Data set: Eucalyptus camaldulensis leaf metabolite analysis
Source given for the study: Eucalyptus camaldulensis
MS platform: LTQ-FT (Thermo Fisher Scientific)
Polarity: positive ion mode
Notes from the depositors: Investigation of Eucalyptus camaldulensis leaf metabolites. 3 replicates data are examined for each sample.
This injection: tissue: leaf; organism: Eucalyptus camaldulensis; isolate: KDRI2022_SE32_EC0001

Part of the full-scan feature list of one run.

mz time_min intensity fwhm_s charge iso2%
810.418 0.30 2.5e4 17 2 -
609.282 3.52 3.8e4 60 - -
810.418 4.25 1.5e4 13 2 -
610.271 5.04 3.2e4 13 - -
425.953 5.11 2.9e4 6 - -
208.040 5.11 2.1e4 8 - -
308.000 5.11 1.9e4 11 - -
562.337 5.14 1.3e4 15 - -
280.988 5.14 1.3e4 8 - -
304.641 5.14 1.2e4 18 - -
309.998 5.16 2.8e4 11 - -
359.742 5.16 1.1e4 13 - -
235.180 5.22 3.3e4 12 - -
609.256 5.22 2.7e4 25 1 -
235.177 5.22 1.8e4 9 - -
609.272 5.22 1.8e4 21 - -
548.270 5.22 1.2e4 7 - -
308.001 5.28 4.1e4 27 1 7
325.144 5.28 1.6e4 12 - -
244.024 5.28 1.4e4 9 - -
810.918 5.34 4.0e4 16 2 -
380.032 5.34 2.7e4 19 1 -
376.029 5.34 2.0e4 23 1 77
1101.697 5.34 1.9e4 9 1 27
249.206 5.34 1.7e4 7 - -
376.034 5.34 1.2e4 19 1 82
810.373 5.34 1.1e4 27 2 -
235.180 5.37 4.1e4 12 - -
309.998 5.37 3.0e4 12 1 -
235.177 5.40 2.0e4 20 1 -
320.145 5.40 1.7e4 5 - -
235.181 5.43 3.9e4 8 - -
271.188 5.43 2.5e4 19 1 -
1123.680 5.43 1.5e4 19 - -
278.135 5.43 1.4e4 7 - -
287.162 5.49 4.5e4 15 1 -
280.830 5.49 2.4e4 7 - -
607.265 5.49 1.5e4 31 - -
287.156 5.49 1.4e4 16 - -
1139.654 5.51 5.3e4 16 1 26
320.145 5.51 3.5e4 9 - -
364.791 5.51 3.1e4 7 - -
432.779 5.51 2.8e4 7 - -
448.753 5.51 2.6e4 9 - -
348.817 5.51 2.3e4 7 - -
516.740 5.51 2.3e4 9 - -
584.728 5.51 2.1e4 7 - -
616.675 5.51 1.6e4 9 - -
500.766 5.51 1.5e4 7 - -
287.160 5.51 1.3e4 12 - -
380.765 5.51 1.2e4 7 - -
342.860 5.55 2.7e4 8 - -
600.702 5.55 2.5e4 10 - -
426.821 5.55 2.1e4 5 - -
684.664 5.55 1.3e4 11 - -
374.808 5.57 5.3e4 10 - -
478.836 5.57 1.9e4 8 - -
647.237 5.57 1.7e4 14 - -
326.887 5.57 1.5e4 6 - -
662.733 5.60 5.8e4 10 - -
426.823 5.60 5.5e4 8 - -
678.707 5.60 5.3e4 9 - -
578.771 5.60 5.2e4 10 - -
746.695 5.60 4.3e4 8 - -
494.810 5.60 4.0e4 10 - -
342.861 5.60 3.9e4 8 - -
830.657 5.60 3.5e4 8 - -
914.618 5.60 3.4e4 8 - -
410.849 5.60 3.3e4 8 - -
444.794 5.60 3.3e4 11 - -
680.705 5.60 3.3e4 9 - -
646.759 5.60 3.2e4 6 - -
664.731 5.60 3.0e4 8 - -
562.798 5.60 2.7e4 8 - -
730.721 5.60 2.5e4 8 - -
512.782 5.60 2.5e4 11 - -
898.644 5.60 2.4e4 8 - -
428.821 5.60 2.4e4 9 - -
258.900 5.60 2.3e4 8 - -
832.655 5.60 2.2e4 8 - -
814.683 5.60 2.1e4 8 - -
358.826 5.60 2.1e4 13 - -
274.871 5.60 1.9e4 13 - -
748.692 5.60 1.8e4 6 - -
276.872 5.60 1.8e4 8 - -
998.580 5.60 1.5e4 8 - -
273.137 5.60 1.5e4 22 - -
900.641 5.60 1.4e4 8 - -
798.709 5.60 1.3e4 6 - -
1000.578 5.60 1.3e4 6 - -
694.681 5.63 5.4e4 11 - -
528.756 5.63 5.0e4 11 - -
778.643 5.63 4.6e4 8 - -
846.631 5.63 4.6e4 9 1 76
762.669 5.63 3.5e4 9 - -
612.717 5.63 3.2e4 11 - -
764.667 5.63 3.0e4 9 - -
274.868 5.63 2.9e4 13 - -
932.590 5.63 2.6e4 8 - -
596.743 5.63 2.3e4 9 - -
580.770 5.63 1.9e4 8 - -
442.783 5.63 1.8e4 11 - -
1014.553 5.63 1.7e4 8 - -
982.606 5.63 1.5e4 6 - -
526.739 5.63 1.3e4 15 - -
610.719 5.65 6.1e4 11 - -
930.592 5.65 3.5e4 9 - -
360.833 5.65 3.0e4 11 - -
696.679 5.65 2.9e4 9 - -
290.850 5.65 1.5e4 9 - -
678.676 5.65 1.4e4 8 - -
208.884 5.65 1.3e4 8 - -
442.791 5.65 1.3e4 8 - -
292.840 5.65 1.2e4 9 - -
458.770 5.68 5.0e4 9 - -
206.886 5.68 4.6e4 13 - -
542.732 5.68 4.5e4 9 - -
544.730 5.68 3.9e4 9 - -
626.694 5.68 3.8e4 9 - -
290.841 5.68 3.2e4 11 - -
460.768 5.68 2.6e4 9 - -
700.647 5.68 2.4e4 8 - -
206.883 5.68 2.4e4 13 - -
710.655 5.68 2.2e4 9 - -
206.885 5.68 2.1e4 9 - -
780.641 5.68 1.9e4 9 - -
376.807 5.68 1.9e4 9 - -
374.799 5.68 1.7e4 11 - -
712.653 5.68 1.4e4 9 - -
208.884 5.68 1.4e4 6 - -
358.831 5.68 1.2e4 11 - -
526.750 5.68 1.2e4 6 - -
864.602 5.68 1.2e4 9 - -
458.756 5.68 1.1e4 9 - -
292.846 5.70 4.6e4 9 - -
539.573 5.70 1.3e4 13 - -
539.621 5.70 1.2e4 13 - -
359.742 5.70 1.2e4 24 - -
387.187 5.76 6.4e4 6 - -
555.191 5.79 4.7e4 8 - -
287.002 5.79 1.1e4 6 - -
455.012 5.82 6.1e4 6 - -
381.070 5.82 3.4e4 11 - -
381.076 5.82 2.7e4 8 - -
235.180 5.82 2.6e4 7 - -
528.945 5.82 2.4e4 6 - -
454.998 5.82 1.1e4 6 - -
380.032 5.86 1.5e4 7 - -
365.106 5.88 2.5e4 10 - -
517.012 5.88 1.7e4 8 - -
235.178 5.88 1.1e4 10 - -
462.182 5.95 1.3e4 7 - -
487.165 6.00 3.4e4 13 1 -
800.269 6.00 1.6e4 8 - -
786.289 6.03 4.1e4 10 - -
765.207 6.03 3.0e4 10 1 -
603.154 6.03 1.3e4 10 - -
455.117 6.06 6.0e4 8 - -
407.130 6.06 4.6e4 10 2 -
705.152 6.06 4.5e4 10 1 -
705.173 6.06 4.0e4 10 1 -
407.142 6.06 3.6e4 10 2 -
407.138 6.06 3.0e4 10 2 -
1371.407 6.06 3.0e4 10 1 -
417.160 6.06 2.4e4 8 - -
850.297 6.06 1.5e4 10 - -
407.147 6.06 1.4e4 10 - -
779.223 6.06 1.3e4 10 - -
666.209 6.06 1.3e4 8 - -
490.177 6.09 5.2e4 12 1 -
689.180 6.09 5.1e4 12 1 -
407.129 6.09 4.5e4 14 2 -
1355.435 6.09 3.8e4 10 1 -
564.192 6.09 3.0e4 8 - -
814.206 6.09 2.6e4 10 - -
1230.438 6.09 2.1e4 8 - -
407.122 6.09 2.0e4 8 - -
1105.367 6.09 1.4e4 8 - -
439.129 6.09 1.2e4 10 - -
841.343 6.09 1.1e4 10 - -
684.225 6.12 2.1e4 14 - -
434.187 6.12 1.5e4 10 - -
330.138 6.12 1.3e4 10 - -
351.069 6.16 5.1e4 8 - -
460.152 6.16 3.7e4 8 - -
460.161 6.16 3.6e4 8 - -
684.245 6.16 1.8e4 14 - -
330.140 6.20 6.1e4 8 - -
309.998 6.20 2.6e4 10 - -
335.087 6.20 2.3e4 8 - -
330.132 6.20 1.5e4 8 - -
652.219 6.23 6.4e4 8 1 -
326.115 6.23 2.3e4 12 - -
326.108 6.23 2.1e4 14 - -
1193.383 6.23 1.9e4 12 1 -
462.182 6.23 1.7e4 10 - -
1188.427 6.23 1.5e4 17 1 -
1156.400 6.26 6.6e4 6 - -
308.001 6.26 4.0e4 14 - -
263.579 6.26 3.9e4 10 - -
